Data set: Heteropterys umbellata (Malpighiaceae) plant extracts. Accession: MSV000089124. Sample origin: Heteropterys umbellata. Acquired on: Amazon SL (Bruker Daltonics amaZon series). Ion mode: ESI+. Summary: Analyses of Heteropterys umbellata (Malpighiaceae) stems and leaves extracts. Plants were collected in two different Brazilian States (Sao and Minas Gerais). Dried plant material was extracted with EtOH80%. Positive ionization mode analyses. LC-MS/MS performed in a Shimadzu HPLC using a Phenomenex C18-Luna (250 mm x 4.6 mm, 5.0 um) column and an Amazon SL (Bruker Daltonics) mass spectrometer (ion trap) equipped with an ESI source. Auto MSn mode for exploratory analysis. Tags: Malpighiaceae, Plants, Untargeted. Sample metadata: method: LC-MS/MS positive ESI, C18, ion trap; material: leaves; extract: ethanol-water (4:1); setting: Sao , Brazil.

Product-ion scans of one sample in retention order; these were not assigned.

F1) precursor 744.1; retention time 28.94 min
223.1	47
251.1	76
293.1	91
299.1	72
307.1	100
311.3	43
325.1	46
331.2	47
337.1	94
345.3	55
357.1	47
369.1	56
375.1	49
381.1	84
382.1	47
384.2	46
395.2	57
401.2	48
413.3	61
421.3	96
447.2	68
513.3	44
534.2	41
539.1	69
601.7	51
637.3	70
650.8	46
709.4	42

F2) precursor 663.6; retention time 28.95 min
230.3	59
237.1	38
240.1	46
251.0	65
253.4	38
271.1	57
276.9	58
283.1	35
297.0	37
311.2	97
335.4	38
341.2	73
343.2	40
351.3	72
355.3	44
359.1	58
379.1	40
391.1	53
399.2	50
417.1	35
457.2	65
476.7	48
499.1	51
543.2	48
589.2	100
603.3	48
607.3	41
616.7	37

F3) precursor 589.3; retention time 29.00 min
235.1	25
238.1	77
238.6	6
268.1	100
268.5	7
293.1	97
293.5	6
310.9	54
311.4	5
325.2	26
328.3	24
367.1	18
369.2	5
400.9	43
441.2	84
441.7	56

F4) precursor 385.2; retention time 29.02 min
113.6	14
115.4	14
123.2	28
137.2	27
177.1	32
180.1	22
181.1	20
183.1	25
209.0	22
223.1	40
225.0	52
227.1	16
237.1	100
249.1	14
253.1	15
255.1	24
256.1	18
266.9	31
286.7	16
297.1	45
306.9	16
311.1	78
324.3	64
325.2	21
349.3	33
352.2	27
353.2	22
367.2	38

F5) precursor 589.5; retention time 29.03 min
209.0	28
210.9	29
212.1	27
237.0	27
251.6	31
259.1	26
267.1	35
271.0	47
281.0	26
283.0	33
287.3	31
307.2	25
309.2	24
311.1	100
315.1	40
327.1	45
341.2	35
343.0	34
351.1	28
357.2	22
359.2	23
369.2	48
383.2	29
469.1	28
498.3	24
515.1	49
553.3	44
574.8	25

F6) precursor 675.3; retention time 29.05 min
237.1	58
240.2	54
267.0	52
269.2	42
279.2	37
282.2	75
283.1	42
291.1	100
309.1	54
311.1	61
341.2	41
353.2	75
361.2	61
367.1	56
369.1	54
385.2	89
386.2	43
397.2	55
427.2	38
431.2	42
445.1	46
471.2	39
487.3	39
561.2	38
570.2	56
601.2	37
615.6	44
657.3	61

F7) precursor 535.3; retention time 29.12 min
181.1	37
195.0	34
209.0	37
233.2	24
237.1	33
255.1	78
256.0	49
269.2	39
270.1	21
271.0	46
285.0	24
295.0	48
303.1	22
312.4	23
326.1	32
327.1	39
329.1	23
343.1	28
383.2	25
387.2	72
403.2	59
443.3	37
446.2	33
461.2	100
499.3	59
501.2	44
503.2	23
517.4	46

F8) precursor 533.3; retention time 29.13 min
155.2	56
197.1	99
198.0	49
211.0	49
237.2	37
253.1	100
267.2	45
271.0	74
281.2	50
285.1	99
293.1	44
305.0	42
309.2	42
311.2	96
319.2	54
325.2	61
329.3	52
341.1	38
343.1	47
385.2	58
387.2	55
403.2	48
459.2	36
461.2	55
497.3	35
498.4	43
499.2	70
515.2	66

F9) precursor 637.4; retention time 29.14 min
195.1	23
197.0	33
255.1	23
267.0	23
269.1	23
283.1	66
285.1	39
297.1	26
311.3	32
327.2	26
329.2	72
341.2	55
345.2	44
353.3	32
355.2	24
357.1	66
359.1	29
365.0	34
371.2	37
373.3	29
431.0	42
432.1	25
489.1	28
505.2	24
563.2	40
602.4	25
619.4	100
619.7	34

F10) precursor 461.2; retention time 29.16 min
181.0	100
181.3	29
181.6	4
211.2	54
211.6	5
255.0	90
255.3	26
313.2	17
329.2	63
329.6	8

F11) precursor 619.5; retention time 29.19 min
177.1	9
213.1	23
218.8	8
231.1	8
245.1	11
275.1	100
275.5	8
446.1	7
467.1	11
475.7	8
531.2	32
549.3	34
549.8	5
575.1	16
601.4	40
601.8	3

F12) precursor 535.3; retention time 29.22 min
179.1	22
181.0	20
195.0	19
197.0	27
227.0	20
237.0	27
255.1	100
267.0	17
269.1	21
271.0	56
285.1	17
287.0	21
311.1	38
313.1	32
327.3	41
329.2	50
343.1	29
361.3	18
387.2	18
403.1	27
461.2	36
461.5	17
477.1	28
488.0	17
489.2	17
499.1	40
504.1	19
517.3	38

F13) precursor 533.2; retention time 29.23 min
149.0	31
169.0	22
179.0	33
181.2	29
197.1	54
211.1	36
237.1	25
253.0	25
255.1	37
267.1	57
269.0	33
271.1	51
297.2	30
311.1	31
313.1	25
327.2	25
329.2	32
339.2	22
361.2	23
369.2	29
403.2	23
445.1	28
458.2	27
459.3	55
460.2	32
497.3	100
514.1	25
515.3	70

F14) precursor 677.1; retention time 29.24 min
222.1	47
222.9	38
251.0	46
252.0	38
256.1	42
265.1	42
285.0	38
297.1	50
307.0	41
311.1	55
329.2	67
331.1	34
342.0	45
353.0	47
355.1	54
361.0	35
369.2	100
399.2	64
415.2	45
485.2	45
516.3	36
517.3	56
545.3	45
546.3	45
565.3	40
641.2	40
658.4	43
659.2	67

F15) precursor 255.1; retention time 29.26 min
123.6	100
124.0	10
139.2	45
139.6	4
181.0	86
181.4	6
182.1	20
193.1	42
193.4	4
211.8	78
212.2	8

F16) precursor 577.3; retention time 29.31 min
177.2	21
181.0	23
201.1	21
208.9	36
224.1	30
227.1	36
239.2	24
254.0	27
255.1	36
262.9	23
269.0	31
281.2	20
297.2	21
311.2	29
313.1	100
329.1	27
341.3	20
345.2	56
349.2	21
369.2	20
403.2	39
429.2	36
485.3	22
490.2	21
503.2	25
520.2	23
541.3	51
542.2	22

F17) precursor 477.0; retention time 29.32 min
137.1	15
153.1	26
160.5	12
181.1	21
183.0	14
197.0	42
209.1	14
211.0	37
255.1	100
255.4	16
269.1	29
271.1	23
272.1	20
285.0	25
287.1	12
329.1	59
335.1	19
355.1	15
377.0	19
381.3	15
387.2	23
389.2	12
403.2	59
403.5	23
407.2	13
441.1	37
459.2	70
460.2	19

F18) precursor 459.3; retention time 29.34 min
167.0	32
181.0	19
194.9	25
197.0	72
211.1	24
217.4	24
227.2	16
237.2	16
251.0	61
253.1	57
255.1	48
267.1	18
269.1	44
271.0	59
311.2	83
327.0	36
329.2	28
370.1	18
371.0	43
373.1	17
381.1	29
384.1	23
385.2	100
399.1	26
400.1	32
423.2	47
440.3	20
441.2	43

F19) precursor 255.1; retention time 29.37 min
95.6	21
123.2	15
138.1	26
181.1	100
181.4	16
183.2	31
195.1	61
195.5	6
197.1	54
197.4	4

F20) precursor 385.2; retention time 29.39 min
123.2	37
123.6	4
168.9	5
182.9	47
183.3	4
195.2	24
208.2	66
208.6	5
211.1	18
250.9	100
251.3	11
255.9	46
256.3	4
271.3	9
311.2	48
311.6	5
312.2	38

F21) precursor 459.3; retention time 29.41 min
165.2	51
179.1	41
181.1	50
193.1	26
195.1	34
197.0	69
211.1	60
237.0	55
239.0	52
251.1	54
255.1	100
267.1	39
269.0	27
271.0	72
295.0	46
299.1	35
311.1	76
313.1	34
326.2	28
327.2	32
328.1	35
329.1	88
341.2	35
371.0	34
385.2	98
399.1	27
423.2	36
441.2	68

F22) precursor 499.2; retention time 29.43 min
192.9	32
209.1	40
223.0	69
237.0	100
252.2	41
253.2	34
255.1	48
277.2	31
281.1	44
291.1	37
293.1	34
295.2	54
311.1	53
325.2	40
327.2	44
339.1	52
351.3	48
366.1	28
367.0	32
369.2	46
407.3	29
411.2	33
419.1	35
425.2	89
441.1	41
452.0	32
463.1	36
481.2	65

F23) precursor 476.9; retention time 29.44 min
137.1	28
151.2	14
179.1	19
181.0	22
195.1	24
197.0	61
211.0	31
253.1	20
255.1	87
255.5	17
269.1	29
271.1	100
285.1	45
311.1	18
313.2	21
327.1	37
329.1	45
345.1	33
399.2	15
401.2	37
403.2	94
403.5	17
441.3	14
443.2	17
458.3	21
459.2	77
460.2	15
475.3	37

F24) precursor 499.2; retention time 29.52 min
179.0	44
205.9	30
221.1	38
235.1	32
237.0	41
250.2	37
251.0	85
255.1	32
259.1	38
285.1	30
296.5	34
297.1	64
298.9	33
307.1	29
309.2	39
311.1	47
337.1	39
339.0	49
351.3	53
352.1	33
369.2	30
424.3	39
425.3	58
441.1	28
465.2	100
480.7	47
482.3	51
483.1	37

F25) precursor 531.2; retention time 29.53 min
167.0	43
195.2	42
197.0	58
209.0	54
219.1	37
237.0	38
239.1	50
255.0	62
267.1	63
269.1	97
271.2	54
283.1	43
295.0	38
297.0	68
301.2	47
313.1	50
323.2	44
325.1	42
326.2	58
327.1	41
341.1	55
357.0	52
369.1	46
371.3	69
383.2	100
401.1	37
457.2	51
513.2	50

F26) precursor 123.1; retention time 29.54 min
96.1	1
123.2	100

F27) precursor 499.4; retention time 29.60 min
179.2	29
209.0	45
221.0	31
223.1	69
237.1	38
239.0	28
251.1	90
253.1	47
255.2	51
267.2	37
280.3	42
281.0	29
293.1	51
311.1	39
339.1	69
351.1	46
357.1	39
367.1	50
369.3	65
425.2	67
439.1	57
440.0	39
441.2	57
451.2	41
463.2	30
469.2	28
480.2	30
481.2	100

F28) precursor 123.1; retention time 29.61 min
95.9	1
123.3	100

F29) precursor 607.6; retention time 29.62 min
211.0	43
237.1	32
255.1	100
271.1	82
286.9	34
313.1	38
329.1	30
345.2	51
359.2	26
363.1	38
385.1	28
386.1	35
389.1	28
399.2	33
400.1	40
403.2	53
417.2	29
425.3	37
443.3	40
459.2	33
475.4	32
487.2	28
489.2	29
519.3	36
533.2	64
561.2	27
571.4	42
589.3	42

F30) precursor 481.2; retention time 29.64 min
141.2	14
175.9	61
176.3	4
181.1	19
185.1	51
253.1	61
253.5	4
265.1	74
265.5	6
275.3	31
283.1	35
295.6	29
331.2	9
341.3	61
341.7	5
393.3	64
393.8	5
421.3	21
421.9	10
423.3	100
423.7	10
427.7	32
444.2	61
444.6	5
452.3	33
462.4	9
462.9	33
463.9	17
